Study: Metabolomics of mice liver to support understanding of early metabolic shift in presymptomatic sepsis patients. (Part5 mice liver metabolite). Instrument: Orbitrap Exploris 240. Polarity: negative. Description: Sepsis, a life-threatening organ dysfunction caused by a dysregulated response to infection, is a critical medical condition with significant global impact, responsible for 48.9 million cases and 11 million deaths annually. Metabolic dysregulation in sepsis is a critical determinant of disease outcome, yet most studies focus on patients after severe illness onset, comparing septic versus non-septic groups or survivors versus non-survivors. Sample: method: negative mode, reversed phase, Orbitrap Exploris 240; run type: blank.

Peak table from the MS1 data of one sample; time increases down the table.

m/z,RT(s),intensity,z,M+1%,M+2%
276.896,664,3.9e4,-,-,-
526.774,664,2.7e4,-,-,-
251.915,664,3.0e4,-,-,-
238.859,665,3.6e4,-,-,-
860.677,665,3.4e4,-,-,-
327.906,665,3.3e4,-,-,-
468.816,665,2.5e4,-,-,-
154.974,666,4.0e4,-,-,-
553.876,666,3.6e4,-,-,-
147.942,666,3.3e4,-,-,-
126.905,666,3.0e4,-,-,-
608.736,666,3.0e4,-,-,-
166.920,666,2.7e4,-,-,-
511.829,667,7.9e4,-,-,-
102.934,667,7.6e4,-,-,-
223.951,667,4.7e4,-,-,-
218.952,667,4.0e4,-,-,-
598.855,667,3.4e4,-,-,-
146.884,668,4.4e4,-,-,-
274.960,668,3.9e4,-,-,-
228.897,668,3.8e4,-,-,-
290.890,668,3.6e4,-,-,-
181.907,668,2.9e4,-,-,-
201.867,668,2.7e4,-,-,-
535.807,668,2.6e4,-,-,-
209.928,668,2.4e4,-,-,-
738.767,668,4.8e4,-,-,-
308.864,668,4.3e4,-,-,-
672.779,668,3.9e4,-,-,-
325.907,668,3.5e4,-,-,-
86.947,668,3.4e4,-,-,-
174.951,668,3.2e4,-,-,-
444.879,668,3.2e4,-,-,-
483.792,668,2.9e4,-,-,-
178.904,668,2.7e4,-,-,-
617.768,669,3.7e4,-,-,-
404.955,669,3.5e4,-,-,-
138.899,669,3.5e4,-,-,-
130.984,669,3.3e4,-,-,-
403.850,669,3.0e4,-,-,-
790.696,669,2.7e4,-,-,-
466.796,670,2.7e4,-,-,-
216.870,670,4.0e4,-,-,-
178.961,670,3.3e4,-,-,-
314.848,670,2.5e4,-,-,-
234.932,670,2.4e4,-,-,-
101.981,671,3.6e4,-,-,-
414.851,671,3.2e4,-,-,-
173.876,671,3.0e4,-,-,-
256.921,671,2.7e4,-,-,-
602.766,671,2.5e4,-,-,-
189.889,671,2.4e4,-,-,-
489.826,672,4.9e4,-,-,-
119.033,672,3.7e4,-,-,-
217.872,672,2.9e4,-,-,-
146.942,672,2.5e4,-,-,-
290.890,672,3.2e4,-,-,-
766.695,673,3.8e4,-,-,-
327.906,673,3.4e4,-,-,-
156.895,673,2.8e4,-,-,-
130.940,673,2.6e4,-,-,-
398.887,673,2.5e4,-,-,-
89.941,674,4.1e4,-,-,-
365.884,674,4.1e4,-,-,-
463.890,674,3.4e4,-,-,-
641.777,674,3.2e4,-,-,-
657.717,674,3.2e4,-,-,-
117.000,674,2.9e4,-,-,-
134.988,674,2.5e4,-,-,-
102.933,674,6.1e4,-,-,-
319.890,674,4.3e4,-,-,-
482.811,674,2.9e4,-,-,-
215.862,674,2.7e4,-,-,-
214.926,674,2.7e4,-,-,-
654.806,675,4.9e4,-,-,-
598.779,675,3.0e4,-,-,-
218.868,675,2.4e4,-,-,-
372.901,676,3.9e4,-,-,-
306.860,676,3.1e4,-,-,-
667.703,676,2.8e4,-,-,-
500.783,676,2.6e4,-,-,-
235.827,676,5.4e4,-,-,-
201.867,676,5.2e4,-,-,-
284.878,676,4.5e4,-,-,-
202.929,676,4.3e4,-,-,-
244.884,676,3.3e4,-,-,-
187.873,676,3.3e4,-,-,-
344.864,676,3.3e4,-,-,-
588.820,676,3.2e4,-,-,-
222.841,676,2.9e4,-,-,-
290.937,676,2.4e4,-,-,-
673.742,677,6.3e4,-,-,-
147.935,677,4.1e4,-,-,-
417.849,677,3.3e4,-,-,-
437.814,677,3.2e4,-,-,-
553.876,677,3.1e4,-,-,-
246.908,677,2.7e4,-,-,-
426.103,677,2.6e4,-,-,-
193.997,677,2.3e4,-,-,-
174.951,678,3.9e4,-,-,-
306.925,678,3.2e4,-,-,-
166.920,678,2.8e4,-,-,-
234.932,678,2.6e4,-,-,-
199.887,678,4.8e4,-,-,-
305.870,678,4.6e4,-,-,-
256.921,678,2.9e4,-,-,-
350.858,679,3.2e4,-,-,-
342.825,679,2.9e4,-,-,-
679.706,679,3.8e4,-,-,-
257.920,679,3.5e4,-,-,-
474.781,679,3.5e4,-,-,-
293.179,679,2.9e4,-,-,-
336.846,679,2.8e4,-,-,-
209.929,679,2.7e4,-,-,-
153.949,679,2.5e4,-,-,-
102.934,680,8.7e4,-,-,-
324.908,680,3.6e4,-,-,-
86.947,680,3.5e4,-,-,-
186.853,680,3.4e4,-,-,-
641.777,680,3.3e4,-,-,-
402.851,680,2.5e4,-,-,-
464.164,681,3.9e4,-,-,-
189.940,681,3.5e4,-,-,-
544.819,681,3.5e4,-,-,-
333.864,681,3.5e4,-,-,-
518.831,681,3.4e4,-,-,-
355.849,681,3.3e4,-,-,-
522.776,681,3.2e4,-,-,-
214.926,681,3.1e4,-,-,-
454.135,681,2.8e4,-,-,-
204.897,681,2.7e4,-,-,-
147.942,681,2.5e4,-,-,-
426.829,681,3.9e4,-,-,-
228.897,681,3.8e4,-,-,-
452.923,681,3.5e4,-,-,-
131.944,682,3.3e4,-,-,-
170.833,682,3.0e4,-,-,-
260.902,683,3.2e4,-,-,-
178.904,683,3.3e4,-,-,-
237.959,683,2.8e4,-,-,-
462.878,684,6.0e4,-,-,-
539.825,684,3.5e4,-,-,-
204.974,684,3.3e4,-,-,-
660.824,685,5.2e4,-,-,-
598.854,685,4.1e4,-,-,-
451.808,685,3.9e4,-,-,-
308.864,685,3.8e4,-,-,-
218.868,685,3.5e4,-,-,-
494.816,685,3.0e4,-,-,-
397.139,685,2.7e4,-,-,-
319.890,685,2.5e4,-,-,-
324.835,685,4.7e4,-,-,-
191.932,685,4.6e4,-,-,-
550.800,685,3.3e4,-,-,-
418.846,685,3.2e4,-,-,-
261.881,685,3.1e4,-,-,-
100.953,685,3.0e4,-,-,-
257.906,685,2.6e4,-,-,-
488.779,685,2.6e4,-,-,-
166.994,686,2.7e4,-,-,-
209.928,686,2.5e4,-,-,-
186.888,686,2.4e4,-,-,-
199.851,687,4.0e4,-,-,-
340.203,687,3.2e4,-,-,-
306.859,687,3.2e4,-,-,-
203.074,687,3.1e4,-,-,-
165.894,687,3.1e4,-,-,-
630.765,687,2.7e4,-,-,-
250.884,687,4.1e4,-,-,-
141.936,687,3.7e4,-,-,-
530.792,687,3.7e4,-,-,-
187.873,687,2.2e4,-,-,-
517.779,688,3.8e4,-,-,-
538.801,688,3.1e4,-,-,-
369.877,688,3.0e4,-,-,-
146.942,688,2.7e4,-,-,-
437.814,689,3.6e4,-,-,-
608.735,689,3.5e4,-,-,-
159.860,689,2.6e4,-,-,-
602.765,689,2.6e4,-,-,-
102.957,689,2.3e4,-,-,-
155.897,689,3.3e4,-,-,-
220.945,689,3.2e4,-,-,-
182.902,690,5.2e4,-,-,-
679.705,690,3.8e4,-,-,-
159.887,690,3.8e4,-,-,-
466.796,690,3.6e4,-,-,-
147.942,690,3.6e4,-,-,-
672.780,690,3.5e4,-,-,-
535.807,690,3.1e4,-,-,-
101.981,690,3.1e4,-,-,-
174.961,690,2.8e4,-,-,-
328.891,690,2.8e4,-,-,-
398.887,690,2.8e4,-,-,-
536.211,690,2.5e4,-,-,-
367.877,691,3.0e4,-,-,-
191.937,691,2.7e4,-,-,-
227.887,691,2.7e4,-,-,-
175.962,691,6.2e4,-,-,-
271.874,691,4.9e4,-,-,-
